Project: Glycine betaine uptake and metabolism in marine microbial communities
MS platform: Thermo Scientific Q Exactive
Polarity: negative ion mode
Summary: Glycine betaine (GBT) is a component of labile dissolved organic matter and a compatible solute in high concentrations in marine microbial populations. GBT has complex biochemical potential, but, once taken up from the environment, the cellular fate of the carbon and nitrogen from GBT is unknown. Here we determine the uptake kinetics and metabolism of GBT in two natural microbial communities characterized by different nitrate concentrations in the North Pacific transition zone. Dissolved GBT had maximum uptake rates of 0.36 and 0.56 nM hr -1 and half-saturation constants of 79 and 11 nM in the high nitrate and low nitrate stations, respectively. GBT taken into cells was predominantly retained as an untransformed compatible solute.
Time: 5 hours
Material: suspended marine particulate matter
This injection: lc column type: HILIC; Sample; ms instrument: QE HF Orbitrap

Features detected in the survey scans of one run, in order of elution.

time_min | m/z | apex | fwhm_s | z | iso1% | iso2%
14.15 | 336.859 | 1.9e5 | 11 | - | - | -
14.15 | 144.056 | 1.2e5 | 6 | - | - | -
14.16 | 434.814 | 2.7e5 | 11 | - | - | -
14.16 | 121.028 | 2.5e5 | 24 | - | - | -
14.18 | 60.957 | 3.6e5 | 27 | - | - | -
14.18 | 61.007 | 2.1e5 | 12 | - | - | -
14.20 | 228.004 | 2.2e5 | 32 | - | - | -
14.20 | 101.023 | 1.6e5 | 14 | - | - | -
14.20 | 214.080 | 1.5e5 | 9 | - | - | -
14.21 | 196.885 | 2.2e5 | 11 | - | - | -
14.21 | 72.008 | 1.8e5 | 16 | - | - | -
14.23 | 114.935 | 2.0e5 | 37 | - | - | -
14.24 | 116.927 | 4.7e5 | 21 | - | - | -
14.24 | 61.005 | 3.9e5 | 9 | - | - | -
14.24 | 176.932 | 1.8e5 | 21 | - | - | -
14.24 | 80.011 | 1.4e5 | 13 | - | - | -
14.26 | 134.035 | 3.5e5 | 10 | - | - | -
14.26 | 121.040 | 2.2e5 | 10 | - | - | -
14.27 | 131.035 | 5.7e5 | 5 | - | - | -
14.27 | 171.067 | 5.0e5 | 5 | - | - | -
14.27 | 118.040 | 4.6e5 | 11 | - | - | -
14.27 | 157.051 | 4.3e5 | 7 | - | - | -
14.27 | 121.051 | 4.1e5 | 5 | - | - | -
14.27 | 133.051 | 3.8e5 | 5 | - | - | -
14.27 | 130.040 | 3.7e5 | 6 | - | - | -
14.27 | 90.009 | 3.0e5 | 7 | - | - | -
14.27 | 93.008 | 1.6e5 | 7 | - | - | -
14.27 | 128.967 | 1.5e5 | 15 | - | - | -
14.29 | 60.979 | 2.2e5 | 29 | - | - | -
14.31 | 234.923 | 8.8e4 | 11 | - | - | -
14.32 | 205.159 | 1.8e5 | 35 | - | - | -
14.34 | 339.905 | 2.3e5 | 42 | - | - | -
14.37 | 132.983 | 2.7e5 | 9 | - | - | -
14.37 | 61.998 | 2.3e5 | 12 | - | - | -
14.37 | 227.999 | 1.4e5 | 10 | - | - | -
14.39 | 166.054 | 1.4e5 | 17 | - | - | -
14.40 | 61.017 | 4.6e5 | 5 | - | - | -
14.40 | 61.027 | 3.6e5 | 22 | - | - | -
14.40 | 105.935 | 1.4e5 | 13 | - | - | -
14.40 | 88.003 | 1.3e5 | 14 | - | - | -
14.42 | 123.901 | 1.9e5 | 19 | - | - | -
14.44 | 189.040 | 1.4e5 | 7 | - | - | -
14.44 | 190.073 | 1.0e5 | 9 | - | - | -
14.45 | 202.073 | 1.4e5 | 14 | - | - | -
14.48 | 131.035 | 4.4e5 | 11 | - | - | -
14.48 | 124.051 | 3.3e5 | 4 | - | - | -
14.48 | 66.009 | 2.9e5 | 18 | - | - | -
14.48 | 149.046 | 1.7e5 | 20 | - | - | -
14.48 | 125.035 | 1.6e5 | 17 | - | - | -
14.48 | 201.078 | 1.3e5 | 8 | - | - | -
14.48 | 135.055 | 1.0e5 | 7 | - | - | -
14.48 | 141.001 | 8.4e4 | 6 | - | - | -
14.50 | 92.024 | 4.6e5 | 8 | - | - | -
14.50 | 136.051 | 4.4e5 | 6 | - | - | -
14.50 | 122.035 | 3.4e5 | 10 | - | - | -
14.50 | 187.062 | 1.5e5 | 6 | - | - | -
14.50 | 96.056 | 1.4e5 | 11 | - | - | -
14.50 | 115.039 | 1.3e5 | 19 | - | - | -
14.51 | 72.008 | 1.4e5 | 16 | - | - | -
14.53 | 60.980 | 2.0e5 | 7 | - | - | -
14.53 | 249.970 | 1.6e5 | 51 | - | - | -
14.55 | 175.024 | 1.9e5 | 12 | - | - | -
14.59 | 173.083 | 1.9e5 | 10 | - | - | -
14.59 | 144.056 | 1.5e5 | 18 | - | - | -
14.59 | 146.072 | 1.4e5 | 10 | - | - | -
14.59 | 108.056 | 1.1e5 | 6 | - | - | -
14.59 | 85.028 | 1.1e5 | 10 | - | - | -
14.61 | 60.957 | 2.8e5 | 23 | - | - | -
14.61 | 123.901 | 1.4e5 | 39 | - | - | -
14.63 | 60.973 | 1.4e5 | 8 | - | - | -
14.64 | 80.916 | 8.7e4 | 9 | - | - | -
14.67 | 210.059 | 2.5e5 | 18 | - | - | -
14.67 | 166.054 | 1.7e5 | 39 | - | - | -
14.67 | 88.003 | 1.4e5 | 12 | - | - | -
14.67 | 112.998 | 1.4e5 | 7 | - | - | -
14.67 | 116.933 | 8.4e4 | 17 | - | - | -
14.67 | 100.003 | 8.2e4 | 9 | - | - | -
14.71 | 237.871 | 9.4e4 | 9 | - | - | -
14.71 | 149.008 | 6.9e4 | 9 | - | - | -
14.72 | 240.871 | 1.7e5 | 9 | - | - | -
14.72 | 272.925 | 1.3e5 | 23 | - | - | -
14.74 | 97.040 | 1.4e5 | 21 | - | - | -
14.76 | 105.935 | 1.0e5 | 14 | - | - | -
14.79 | 90.009 | 1.6e5 | 11 | - | - | -
14.79 | 214.934 | 1.2e5 | 19 | - | - | -
14.80 | 143.107 | 2.1e5 | 7 | - | - | -
14.80 | 228.006 | 1.2e5 | 10 | - | - | -
14.83 | 189.078 | 2.9e5 | 7 | - | - | -
14.83 | 61.005 | 2.2e5 | 9 | - | - | -
14.83 | 177.078 | 2.1e5 | 9 | - | - | -
14.83 | 147.067 | 2.0e5 | 12 | - | - | -
14.83 | 198.078 | 1.5e5 | 32 | - | - | -
14.83 | 160.051 | 1.1e5 | 11 | - | - | -
14.83 | 187.062 | 1.1e5 | 10 | - | - | -
14.83 | 133.984 | 1.0e5 | 11 | - | - | -
14.85 | 60.870 | 6.3e5 | 13 | - | - | -
14.87 | 61.004 | 3.3e5 | 27 | - | - | -
14.87 | 60.973 | 1.6e5 | 7 | - | - | -
14.87 | 203.929 | 9.9e4 | 6 | - | - | -
14.88 | 103.003 | 7.8e4 | 8 | - | - | -
14.92 | 60.957 | 2.5e5 | 10 | - | - | -
14.92 | 115.039 | 1.3e5 | 19 | - | - | -
14.95 | 129.091 | 1.5e5 | 28 | - | - | -
14.96 | 92.049 | 1.4e5 | 14 | - | - | -
14.98 | 60.957 | 3.1e5 | 22 | - | - | -
14.98 | 136.939 | 8.6e4 | 8 | - | - | -
15.01 | 61.027 | 3.1e5 | 10 | - | - | -
15.01 | 112.998 | 1.8e5 | 40 | - | - | -
15.03 | 256.911 | 1.9e5 | 19 | - | - | -
15.04 | 136.051 | 7.4e5 | 8 | - | - | -
15.04 | 118.040 | 5.3e5 | 4 | - | - | -
15.04 | 189.078 | 3.8e5 | 3 | - | - | -
15.04 | 61.004 | 2.7e5 | 19 | - | - | -
15.04 | 222.915 | 1.8e5 | 32 | - | - | -
15.04 | 164.046 | 1.6e5 | 12 | - | - | -
15.06 | 66.009 | 3.0e5 | 17 | - | - | -
15.06 | 60.979 | 2.4e5 | 28 | - | - | -
15.06 | 80.011 | 1.5e5 | 25 | - | - | -
15.06 | 118.941 | 1.2e5 | 23 | - | - | -
15.07 | 134.981 | 1.1e5 | 18 | - | - | -
15.09 | 60.979 | 2.6e5 | 24 | - | - | -
15.09 | 152.046 | 1.4e5 | 8 | - | - | -
15.09 | 210.078 | 1.3e5 | 6 | - | - | -
15.09 | 134.071 | 1.1e5 | 5 | - | - | -
15.10 | 120.056 | 7.3e5 | 4 | - | - | -
15.10 | 122.035 | 6.0e5 | 4 | - | - | -
15.10 | 118.040 | 5.3e5 | 4 | - | - | -
15.10 | 105.045 | 5.3e5 | 8 | - | - | -
15.10 | 90.009 | 3.7e5 | 3 | - | - | -
15.10 | 246.930 | 2.4e5 | 76 | - | - | -
15.10 | 116.024 | 2.3e5 | 8 | - | - | -
15.10 | 137.035 | 2.0e5 | 8 | - | - | -
15.10 | 184.062 | 1.8e5 | 6 | - | - | -
15.12 | 248.922 | 1.3e5 | 10 | - | - | -
15.12 | 102.055 | 1.2e5 | 15 | - | - | -
15.13 | 214.933 | 1.5e5 | 11 | - | - | -
15.13 | 61.009 | 1.5e5 | 12 | - | - | -
15.15 | 61.027 | 3.0e5 | 30 | - | - | -
15.15 | 96.969 | 2.9e5 | 31 | - | - | -
15.15 | 60.974 | 2.1e5 | 18 | - | - | -
15.17 | 61.017 | 6.3e5 | 8 | - | - | -
15.17 | 115.075 | 3.7e5 | 24 | - | - | -
15.17 | 115.039 | 1.6e5 | 31 | - | - | -
15.18 | 84.008 | 2.2e5 | 38 | - | - | -
15.18 | 162.959 | 1.1e5 | 8 | - | - | -
15.23 | 90.009 | 5.0e5 | 8 | - | - | -
15.23 | 133.040 | 2.6e5 | 5 | - | - | -
15.23 | 61.010 | 1.8e5 | 8 | - | - | -
15.23 | 225.089 | 1.4e5 | 11 | - | - | -
15.23 | 164.082 | 1.3e5 | 9 | - | - | -
15.28 | 60.957 | 3.8e5 | 40 | - | - | -
15.28 | 87.008 | 2.5e5 | 32 | - | - | -
15.28 | 100.003 | 1.8e5 | 11 | - | - | -
15.29 | 93.033 | 3.5e5 | 25 | - | - | -
15.29 | 97.040 | 3.4e5 | 31 | - | - | -
15.29 | 166.054 | 1.9e5 | 40 | - | - | -
15.29 | 88.003 | 1.6e5 | 26 | - | - | -
15.29 | 133.984 | 1.5e5 | 8 | - | - | -
15.31 | 201.078 | 2.0e5 | 12 | - | - | -
15.31 | 80.011 | 2.0e5 | 13 | - | - | -
15.31 | 171.138 | 1.4e5 | 11 | - | - | -
15.32 | 107.043 | 7.1e5 | 13 | - | - | -
15.32 | 133.051 | 4.8e5 | 14 | - | - | -
15.32 | 121.028 | 3.1e5 | 67 | - | - | -
15.32 | 108.056 | 1.5e5 | 8 | - | - | -
15.34 | 60.870 | 7.4e5 | 10 | - | - | -
15.34 | 158.007 | 4.6e5 | 41 | - | - | -
15.34 | 60.967 | 4.2e5 | 5 | - | - | -
15.34 | 114.019 | 2.6e5 | 39 | - | - | -
15.34 | 72.008 | 2.1e5 | 41 | - | - | -
15.34 | 214.080 | 1.7e5 | 24 | - | - | -
15.34 | 179.057 | 1.4e5 | 10 | - | - | -
15.34 | 162.959 | 9.5e4 | 10 | - | - | -
15.35 | 86.024 | 5.6e5 | 33 | - | - | -
15.35 | 184.007 | 3.7e5 | 36 | - | - | -
15.35 | 101.034 | 1.4e5 | 24 | - | - | -
15.35 | 265.910 | 1.3e5 | 9 | - | - | -
15.37 | 135.030 | 1.1e5 | 8 | - | - | -
15.39 | 95.024 | 5.9e5 | 16 | - | - | -
15.39 | 81.045 | 5.8e5 | 18 | - | - | -
15.39 | 186.078 | 5.4e5 | 26 | - | - | -
15.39 | 123.055 | 5.3e5 | 16 | - | - | -
15.39 | 162.067 | 5.1e5 | 8 | - | - | -
15.39 | 111.055 | 4.5e5 | 19 | - | - | -
15.39 | 189.078 | 4.3e5 | 11 | - | - | -
15.39 | 121.040 | 4.1e5 | 11 | - | - | -
15.39 | 125.035 | 3.0e5 | 13 | - | - | -
15.39 | 161.046 | 2.7e5 | 11 | - | - | -
15.39 | 67.029 | 2.7e5 | 12 | - | - | -
15.39 | 137.035 | 2.5e5 | 13 | - | - | -
15.39 | 110.043 | 2.2e5 | 9 | - | - | -
15.39 | 117.019 | 2.0e5 | 11 | - | - | -
15.39 | 100.039 | 1.8e5 | 28 | - | - | -
15.39 | 94.029 | 1.8e5 | 9 | - | - | -
15.39 | 140.046 | 1.5e5 | 16 | - | - | -
15.39 | 150.030 | 1.5e5 | 15 | - | - | -
15.39 | 80.916 | 1.2e5 | 13 | - | - | -
15.40 | 150.066 | 5.9e5 | 19 | - | - | -
15.40 | 110.035 | 5.3e5 | 13 | - | - | -
15.40 | 138.066 | 3.5e5 | 17 | - | - | -
15.40 | 144.056 | 3.2e5 | 11 | - | - | -
15.40 | 76.987 | 2.7e5 | 15 | - | - | -
15.40 | 146.035 | 2.6e5 | 13 | - | - | -
15.40 | 173.046 | 2.5e5 | 28 | - | - | -
15.40 | 135.055 | 2.2e5 | 11 | - | - | -
15.40 | 117.928 | 1.9e5 | 24 | - | - | -
15.40 | 228.089 | 1.7e5 | 11 | - | - | -
15.40 | 123.901 | 1.2e5 | 9 | - | - | -
15.42 | 61.027 | 2.9e5 | 11 | - | - | -
15.42 | 111.019 | 2.5e5 | 27 | - | - | -
15.42 | 92.049 | 1.9e5 | 55 | - | - | -
15.42 | 89.023 | 1.3e5 | 10 | - | - | -
15.42 | 99.925 | 1.3e5 | 9 | - | - | -
15.43 | 60.870 | 6.1e5 | 4 | - | - | -
15.43 | 129.091 | 1.6e5 | 23 | - | - | -
15.43 | 171.138 | 1.3e5 | 22 | - | - | -
15.43 | 198.956 | 1.2e5 | 19 | - | - | -
15.45 | 82.040 | 7.3e5 | 13 | - | - | -
15.45 | 157.051 | 6.8e5 | 15 | - | - | -
15.45 | 133.051 | 6.5e5 | 6 | - | - | -
15.45 | 175.062 | 6.1e5 | 17 | - | - | -
15.45 | 147.067 | 5.7e5 | 10 | - | - | -
15.45 | 124.051 | 5.6e5 | 19 | - | - | -
15.45 | 65.997 | 4.5e5 | 11 | - | - | -
15.45 | 187.062 | 4.5e5 | 4 | - | - | -
15.45 | 177.078 | 4.3e5 | 16 | - | - | -
15.45 | 149.046 | 4.2e5 | 13 | - | - | -
15.45 | 116.024 | 4.1e5 | 8 | - | - | -
15.45 | 108.019 | 3.9e5 | 16 | - | - | -
15.45 | 172.062 | 3.8e5 | 11 | - | - | -
15.45 | 173.083 | 3.8e5 | 8 | - | - | -
15.45 | 190.073 | 3.7e5 | 5 | - | - | -
15.45 | 198.078 | 3.7e5 | 8 | - | - | -
15.45 | 99.019 | 3.6e5 | 24 | - | - | -
15.45 | 76.003 | 3.4e5 | 8 | - | - | -
15.45 | 210.078 | 3.4e5 | 7 | - | - | -
15.45 | 160.051 | 3.3e5 | 18 | - | - | -
15.45 | 93.008 | 3.3e5 | 21 | - | - | -
15.45 | 184.062 | 3.1e5 | 8 | - | - | -
15.45 | 138.030 | 3.0e5 | 8 | - | - | -
15.45 | 146.072 | 2.9e5 | 21 | - | - | -
15.45 | 166.062 | 2.8e5 | 20 | - | - | -
15.45 | 202.073 | 2.8e5 | 22 | - | - | -
15.45 | 134.071 | 2.6e5 | 20 | - | - | -
15.45 | 96.056 | 2.6e5 | 22 | - | - | -
15.45 | 152.046 | 2.5e5 | 16 | - | - | -
15.45 | 161.083 | 2.4e5 | 12 | - | - | -
15.45 | 216.089 | 2.4e5 | 23 | - | - | -
15.45 | 160.062 | 2.3e5 | 15 | - | - | -
15.45 | 164.046 | 2.2e5 | 15 | - | - | -
15.45 | 183.067 | 2.2e5 | 9 | - | - | -
15.45 | 119.024 | 2.2e5 | 8 | - | - | -
15.45 | 89.013 | 2.2e5 | 6 | - | - | -
15.45 | 69.008 | 2.1e5 | 12 | - | - | -
15.45 | 123.019 | 2.0e5 | 18 | - | - | -
15.45 | 139.050 | 1.9e5 | 14 | - | - | -
15.45 | 133.059 | 1.9e5 | 15 | - | - | -
15.45 | 96.008 | 1.9e5 | 36 | - | - | -
15.45 | 174.067 | 1.9e5 | 10 | - | - | -
15.45 | 84.019 | 1.8e5 | 12 | - | - | -
15.45 | 142.040 | 1.6e5 | 8 | - | - | -
15.45 | 127.050 | 1.5e5 | 14 | - | - | -
15.45 | 112.984 | 1.5e5 | 11 | - | - | -
15.45 | 104.024 | 1.3e5 | 15 | - | - | -
15.45 | 205.073 | 1.3e5 | 18 | - | - | -
15.46 | 228.002 | 2.1e5 | 16 | - | - | -
15.46 | 87.019 | 1.7e5 | 48 | - | - | -
15.46 | 256.947 | 1.6e5 | 25 | - | - | -
15.48 | 132.983 | 4.2e5 | 118 | - | - | -
15.48 | 138.019 | 1.8e5 | 51 | - | - | -
15.48 | 141.001 | 1.2e5 | 6 | - | - | -
15.50 | 143.107 | 2.0e5 | 40 | - | - | -
15.50 | 245.914 | 1.3e5 | 12 | - | - | -
15.51 | 115.075 | 3.8e5 | 18 | - | - | -
15.51 | 61.004 | 2.5e5 | 9 | - | - | -
15.51 | 339.904 | 1.9e5 | 7 | - | - | -
15.51 | 249.970 | 1.8e5 | 24 | - | - | -
15.51 | 61.007 | 1.6e5 | 6 | - | - | -
15.51 | 268.919 | 1.4e5 | 5 | - | - | -
15.51 | 101.023 | 1.1e5 | 17 | - | - | -
15.53 | 140.965 | 4.0e5 | 91 | - | - | -
15.53 | 180.957 | 3.8e5 | 133 | - | - | -
15.53 | 60.980 | 3.5e5 | 6 | - | - | -
15.56 | 103.002 | 1.1e5 | 5 | - | - | -
15.61 | 61.004 | 3.0e5 | 27 | - | - | -
15.61 | 134.981 | 1.5e5 | 44 | - | - | -
15.62 | 61.036 | 3.4e5 | 75 | - | - | -
15.62 | 133.984 | 1.3e5 | 56 | - | - | -
15.62 | 105.935 | 1.2e5 | 8 | - | - | -
15.62 | 248.922 | 1.1e5 | 8 | - | - | -
15.64 | 60.967 | 6.6e5 | 9 | - | - | -
15.64 | 123.901 | 1.5e5 | 75 | - | - | -
15.64 | 244.904 | 1.0e5 | 12 | - | - | -
15.64 | 125.035 | 8.5e4 | 6 | - | - | -
15.67 | 101.035 | 7.6e4 | 8 | - | - | -
15.68 | 131.035 | 5.8e5 | 6 | - | - | -
15.68 | 122.035 | 3.3e5 | 5 | - | - | -
15.68 | 144.056 | 1.6e5 | 10 | - | - | -
15.68 | 97.040 | 1.2e5 | 11 | - | - | -
15.70 | 90.009 | 2.5e5 | 7 | - | - | -
15.72 | 203.929 | 1.2e5 | 16 | - | - | -
15.75 | 272.925 | 1.8e5 | 67 | - | - | -
15.76 | 348.870 | 1.1e5 | 11 | - | - | -
15.78 | 256.911 | 1.7e5 | 12 | - | - | -
15.78 | 173.083 | 1.1e5 | 7 | - | - | -
15.79 | 165.019 | 4.1e5 | 15 | - | - | -
15.79 | 72.008 | 1.5e5 | 25 | - | - | -
15.81 | 112.998 | 1.5e5 | 21 | - | - | -
15.81 | 101.034 | 1.1e5 | 5 | - | - | -
15.81 | 210.012 | 9.5e4 | 9 | - | - | -
15.81 | 100.003 | 9.2e4 | 8 | - | - | -
15.83 | 61.027 | 3.5e5 | 27 | - | - | -
15.83 | 80.011 | 1.4e5 | 39 | - | - | -
15.84 | 115.039 | 1.3e5 | 26 | - | - | -
15.84 | 128.034 | 1.0e5 | 6 | - | - | -
15.86 | 61.005 | 3.2e5 | 18 | - | - | -
15.86 | 286.889 | 1.0e5 | 8 | - | - | -
15.89 | 60.979 | 3.5e5 | 11 | - | - | -
15.89 | 172.976 | 3.4e5 | 9 | - | - | -
15.90 | 60.870 | 6.6e5 | 21 | - | - | -
15.90 | 60.957 | 2.4e5 | 7 | - | - | -
15.90 | 227.999 | 1.9e5 | 29 | - | - | -
15.92 | 244.904 | 1.2e5 | 8 | - | - | -
15.95 | 162.067 | 1.3e5 | 5 | - | - | -
15.95 | 177.078 | 1.3e5 | 7 | - | - | -
15.95 | 102.055 | 7.8e4 | 5 | - | - | -
15.97 | 202.073 | 1.1e5 | 7 | - | - | -
15.98 | 105.935 | 1.1e5 | 9 | - | - | -
16.00 | 253.903 | 1.3e5 | 8 | - | - | -
16.01 | 61.027 | 2.6e5 | 29 | - | - | -
16.01 | 256.947 | 1.1e5 | 21 | - | - | -
16.03 | 171.138 | 1.3e5 | 9 | - | - | -
16.05 | 166.054 | 1.3e5 | 41 | - | - | -
16.06 | 280.906 | 2.4e5 | 15 | - | - | -
16.06 | 157.012 | 9.4e4 | 12 | - | - | -
16.08 | 108.019 | 1.7e5 | 33 | - | - | -
16.09 | 122.035 | 2.9e5 | 17 | - | - | -
16.09 | 265.910 | 1.9e5 | 12 | - | - | -
16.11 | 144.056 | 1.6e5 | 21 | - | - | -
16.14 | 60.982 | 7.5e5 | 8 | - | - | -
16.14 | 66.009 | 2.5e5 | 26 | - | - | -
16.14 | 125.035 | 1.5e5 | 28 | - | - | -
16.14 | 146.071 | 1.4e5 | 30 | - | - | -
16.14 | 100.039 | 8.1e4 | 17 | - | - | -
16.17 | 61.017 | 5.4e5 | 13 | - | - | -
16.17 | 228.002 | 1.8e5 | 39 | - | - | -
16.17 | 216.089 | 1.0e5 | 20 | - | - | -
16.19 | 173.083 | 1.5e5 | 22 | - | - | -
16.19 | 198.956 | 1.3e5 | 28 | - | - | -
16.19 | 160.051 | 1.3e5 | 16 | - | - | -
16.19 | 184.062 | 9.2e4 | 10 | - | - | -
16.23 | 65.997 | 1.6e5 | 14 | - | - | -
16.23 | 111.019 | 1.3e5 | 17 | - | - | -
16.23 | 108.039 | 9.1e4 | 8 | - | - | -
16.25 | 230.967 | 9.2e4 | 11 | - | - | -
16.27 | 202.073 | 1.1e5 | 27 | - | - | -
16.27 | 141.001 | 9.0e4 | 8 | - | - | -
16.28 | 60.870 | 5.3e5 | 9 | - | - | -
16.28 | 134.035 | 3.5e5 | 19 | - | - | -
16.28 | 171.067 | 3.3e5 | 11 | - | - | -
16.28 | 61.998 | 2.1e5 | 13 | - | - | -
16.28 | 61.991 | 1.5e5 | 7 | - | - | -
16.28 | 214.933 | 1.4e5 | 73 | - | - | -
16.28 | 161.046 | 1.3e5 | 9 | - | - | -
16.28 | 116.024 | 9.0e4 | 7 | - | - | -
16.30 | 190.073 | 1.8e5 | 38 | - | - | -
16.30 | 173.046 | 1.3e5 | 17 | - | - | -
16.30 | 174.067 | 8.9e4 | 5 | - | - | -
16.30 | 94.992 | 8.5e4 | 13 | - | - | -
16.30 | 164.082 | 7.7e4 | 7 | - | - | -
16.31 | 172.062 | 2.0e5 | 4 | - | - | -
16.31 | 187.062 | 1.3e5 | 15 | - | - | -
16.31 | 203.929 | 1.2e5 | 8 | - | - | -
16.31 | 201.078 | 9.8e4 | 12 | - | - | -
16.33 | 90.009 | 2.3e5 | 12 | - | - | -
16.33 | 198.078 | 1.4e5 | 43 | - | - | -
16.34 | 133.040 | 9.8e4 | 14 | - | - | -
16.36 | 96.056 | 1.2e5 | 12 | - | - | -
16.38 | 105.935 | 1.0e5 | 9 | - | - | -
16.39 | 87.019 | 1.5e5 | 21 | - | - | -
16.39 | 266.909 | 6.5e4 | 9 | - | - | -
16.41 | 134.981 | 1.1e5 | 8 | - | - | -
16.44 | 205.159 | 1.9e5 | 41 | - | - | -
16.44 | 256.911 | 1.7e5 | 29 | - | - | -
16.44 | 222.915 | 1.7e5 | 13 | - | - | -
16.45 | 128.034 | 8.1e4 | 8 | - | - | -
16.48 | 138.019 | 1.2e5 | 28 | - | - | -
16.50 | 92.049 | 1.3e5 | 27 | - | - | -
16.50 | 101.023 | 9.9e4 | 13 | - | - | -
16.58 | 256.911 | 1.7e5 | 4 | - | - | -
16.58 | 94.992 | 1.0e5 | 14 | - | - | -
16.58 | 247.912 | 7.3e4 | 13 | - | - | -
16.60 | 227.997 | 2.1e5 | 24 | - | - | -
16.60 | 133.984 | 1.2e5 | 16 | - | - | -
16.61 | 185.083 | 1.3e5 | 16 | - | - | -
16.61 | 139.050 | 8.9e4 | 10 | - | - | -
16.63 | 253.903 | 9.0e4 | 9 | - | - | -
16.64 | 93.008 | 1.8e5 | 13 | - | - | -
16.64 | 150.030 | 9.5e4 | 7 | - | - | -
16.66 | 162.078 | 9.8e4 | 9 | - | - | -
